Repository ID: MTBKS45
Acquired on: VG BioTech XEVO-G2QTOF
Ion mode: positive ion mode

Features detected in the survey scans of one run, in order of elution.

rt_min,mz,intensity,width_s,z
3.46,186.957,5.4e2,8,-
3.46,154.989,3.9e2,1,-
3.46,175.122,2.7e2,0,-
3.47,113.964,3.1e2,1,-
3.47,175.041,2.7e2,1,-
3.47,369.116,2.7e2,1,-
3.47,158.003,3.3e2,2,-
3.47,226.081,5.1e2,1,-
3.47,189.128,2.7e2,1,-
3.47,341.136,2.7e2,2,-
3.48,440.038,4.0e2,2,-
3.48,432.186,5.2e2,1,-
3.48,110.019,4.3e2,2,-
3.48,207.136,5.3e2,1,-
3.48,369.119,3.2e2,1,-
3.48,130.969,3.0e2,1,-
3.48,386.129,3.2e2,0,-
3.49,432.178,3.6e2,1,-
3.49,128.949,3.0e2,2,-
3.49,479.076,2.6e2,1,-
3.49,130.966,3.1e2,1,-
3.49,182.984,3.1e2,1,-
3.50,383.124,2.8e2,1,-
3.50,239.065,3.9e2,1,-
3.50,269.061,3.3e2,2,-
3.50,177.078,4.3e2,2,-
3.50,437.073,2.8e2,2,-
3.50,161.083,3.9e2,1,-
3.50,404.165,2.7e2,1,-
3.50,532.997,4.0e2,1,-
3.51,219.059,4.2e2,2,-
3.51,319.145,3.2e2,1,-
3.51,381.112,2.8e2,1,-
3.51,269.058,3.7e2,1,-
3.52,208.066,5.1e2,2,-
3.52,158.001,3.9e2,0,-
3.52,382.094,2.9e2,2,-
3.52,110.021,4.9e2,3,-
3.53,705.212,4.5e2,1,-
3.53,175.041,2.8e2,1,-
